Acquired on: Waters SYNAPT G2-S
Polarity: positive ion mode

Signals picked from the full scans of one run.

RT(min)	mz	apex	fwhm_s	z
10.33	190.095	3.0e2	57	-
10.33	345.188	2.7e2	45	-
10.41	779.147	1.2e3	33	1
10.41	289.125	6.1e2	185	-
10.41	787.579	5.6e2	60	-
10.41	402.356	4.9e2	145	-
10.41	245.137	4.3e2	98	-
10.41	167.079	4.2e2	100	-
10.41	537.346	3.8e2	23	-
10.41	251.125	3.5e2	36	-
10.41	188.118	2.4e2	84	-
10.47	233.077	9.0e2	253	-
10.47	258.279	6.8e2	238	-
10.47	373.217	6.6e2	52	-
10.47	175.099	3.0e2	40	-
10.47	168.113	2.8e2	28	-
10.53	273.094	1.9e3	225	-
10.53	201.073	1.3e3	205	-
10.53	758.217	6.8e2	28	-
10.53	495.307	5.5e2	20	-
10.53	760.220	3.8e2	25	-
10.53	243.084	3.0e2	53	-
10.53	354.894	2.7e2	32	-
10.61	566.882	7.1e2	25	-
10.61	229.105	3.7e2	85	-
10.61	761.556	3.6e2	33	-
10.66	485.379	1.6e3	16	-
10.66	255.119	5.1e2	56	-
10.66	165.102	5.0e2	84	-
10.66	750.781	4.8e2	33	-
10.66	347.129	3.9e2	23	-
10.66	376.216	3.5e2	73	-
10.66	279.156	3.4e2	36	-
10.66	317.138	3.3e2	28	-
10.66	207.096	3.1e2	81	-
10.66	577.247	3.0e2	16	-
10.66	227.955	2.9e2	53	-
10.74	409.270	9.4e2	16	-
10.74	162.103	8.7e2	225	-
10.74	634.873	6.3e2	124	-
10.74	702.855	4.4e2	81	-
10.74	165.048	3.8e2	36	-
10.74	329.156	3.5e2	51	-
10.74	156.081	3.4e2	21	-
10.74	235.129	3.4e2	32	-
10.74	192.113	3.0e2	116	-
10.80	213.146	1.1e3	269	-
10.80	691.487	6.5e2	36	-
10.80	189.114	5.5e2	56	-
10.80	287.146	4.7e2	13	-
10.80	199.095	4.1e2	132	-
10.80	163.123	3.5e2	135	-
10.80	353.078	2.9e2	48	-
10.80	128.953	2.7e2	36	-
10.80	551.631	2.6e2	41	-
10.80	184.110	2.0e2	44	-
10.88	149.107	4.1e2	237	-
10.88	588.803	3.6e2	16	-
10.88	831.676	2.9e2	28	-
10.88	740.755	2.8e2	44	-
10.88	415.269	2.7e2	32	-
10.88	107.967	2.5e2	61	-
10.88	221.162	2.4e2	69	-
10.94	224.029	7.5e2	205	-
10.94	239.088	6.7e2	178	-
10.94	195.123	5.0e2	141	-
10.94	103.075	4.8e2	172	-
10.94	180.113	3.8e2	64	-
10.94	135.091	3.8e2	99	-
10.94	776.797	3.6e2	92	-
10.94	760.818	3.3e2	33	-
10.94	164.106	3.2e2	60	-
10.94	398.240	2.9e2	88	-
10.94	207.125	2.5e2	79	-
10.99	122.096	1.7e3	240	-
10.99	125.107	1.5e3	217	-
10.99	786.823	6.6e2	44	-
10.99	280.097	5.3e2	196	-
10.99	488.871	4.4e2	73	-
10.99	191.129	4.2e2	56	-
10.99	227.124	4.2e2	65	-
10.99	201.112	3.7e2	68	-
10.99	178.134	3.6e2	194	-
10.99	174.102	3.2e2	64	-
10.99	362.149	3.2e2	64	-
10.99	166.085	3.0e2	53	-
10.99	299.183	3.0e2	51	-
10.99	530.838	2.9e2	40	-
10.99	624.840	2.8e2	36	-
10.99	642.813	2.6e2	51	-
10.99	391.154	2.4e2	51	-
11.07	582.398	2.0e3	16	-
11.07	530.846	5.5e2	112	-
11.07	262.112	3.2e2	76	-
11.07	557.092	2.9e2	91	-
11.07	838.833	2.8e2	53	-
11.07	733.538	2.7e2	56	-
11.07	231.147	2.1e2	56	-
11.13	245.099	1.3e3	245	-
11.13	304.299	5.2e2	237	-
11.13	114.091	3.8e2	72	-
11.13	284.329	3.2e2	25	-
11.13	781.154	2.5e2	32	-
11.13	352.809	2.3e2	40	-
11.13	295.152	2.2e2	28	-
11.21	383.124	1.2e3	25	-
11.21	174.127	1.2e3	249	-
11.21	354.281	6.7e2	33	-
11.21	153.102	3.8e2	140	-
11.21	286.950	3.8e2	73	-
11.21	614.809	3.6e2	89	-
11.21	259.077	2.7e2	61	-
11.27	257.135	1.6e3	237	-
11.27	802.795	5.6e2	61	-
11.27	682.792	3.7e2	68	-
11.27	240.003	3.3e2	36	-
11.27	630.788	3.0e2	56	-
11.27	421.148	3.0e2	51	-
11.35	271.151	1.1e3	245	-
11.35	271.187	9.3e2	232	-
11.35	207.110	8.0e2	242	-
11.35	355.280	6.2e2	36	-
11.35	285.129	5.1e2	28	-
11.35	139.086	4.2e2	56	-
11.35	268.849	3.3e2	20	-
11.35	255.058	3.2e2	68	-
11.35	138.091	3.2e2	28	-
11.35	299.110	2.6e2	76	-
11.40	611.420	1.7e3	20	2
11.40	333.333	3.5e2	51	-
11.40	494.812	2.5e2	36	-
11.40	251.127	2.4e2	23	-
11.40	357.114	2.3e2	36	-
11.40	327.228	2.2e2	28	-
11.40	349.181	1.9e2	23	-
11.46	218.108	9.4e2	237	-
11.46	176.118	6.1e2	242	-
11.46	455.310	4.0e2	20	-
11.46	831.675	3.3e2	40	-
11.46	345.183	2.7e2	25	-
11.54	384.844	5.1e2	112	-
11.54	241.177	3.9e2	88	-
11.54	190.097	3.8e2	160	-
11.54	161.107	3.5e2	48	-
11.54	120.081	3.5e2	121	-
11.54	204.124	3.3e2	112	-
11.54	156.081	3.2e2	56	-
11.54	426.827	3.0e2	64	-
11.54	180.066	2.3e2	48	-
11.60	425.132	9.7e2	36	1
11.60	441.106	6.5e2	41	-
11.60	786.815	5.4e2	76	-
11.60	289.067	4.3e2	140	-
11.60	165.138	3.8e2	157	-
11.60	192.139	3.4e2	40	-
11.60	181.095	2.2e2	59	-
11.68	677.435	1.9e3	13	-
11.68	640.439	9.6e2	25	-
11.68	125.091	9.3e2	180	-
11.68	164.143	3.7e2	188	-
11.68	520.818	3.3e2	84	-
11.68	400.218	2.7e2	28	-
11.68	329.157	2.6e2	36	-
11.73	389.094	7.9e2	48	-
11.73	287.146	4.5e2	48	-
11.73	509.091	3.9e2	35	-
11.73	327.250	3.5e2	33	-
11.73	141.103	2.3e2	53	-
11.73	181.108	2.3e2	36	-
11.73	506.840	2.0e2	40	-
11.73	376.256	1.8e2	48	-
11.81	179.064	1.4e3	257	-
11.81	138.103	1.3e3	185	-
11.81	315.177	1.2e3	253	-
11.81	139.098	6.5e2	164	-
11.81	698.770	3.9e2	64	-
11.81	272.153	3.9e2	36	-
11.81	190.133	3.6e2	84	-
11.81	377.178	3.2e2	16	-
11.81	413.321	2.6e2	44	-
11.81	274.097	2.5e2	68	-
11.81	104.071	2.5e2	92	-
11.81	130.159	2.5e2	49	-
11.87	358.149	7.8e2	40	-
11.87	244.922	5.9e2	89	-
11.87	343.171	4.5e2	221	-
11.87	640.812	4.5e2	59	-
11.87	333.151	4.4e2	99	-
11.87	355.150	4.3e2	20	-
11.87	274.172	3.9e2	28	-
11.87	151.098	3.6e2	64	-
11.87	191.131	3.2e2	36	-
11.87	184.111	3.1e2	81	-
11.87	395.240	3.0e2	28	-
11.93	485.300	8.2e2	20	-
11.93	221.075	4.8e2	189	-
11.93	167.079	4.0e2	81	-
11.93	182.190	3.5e2	168	-
11.93	126.067	3.1e2	20	-
11.93	787.577	3.0e2	40	-
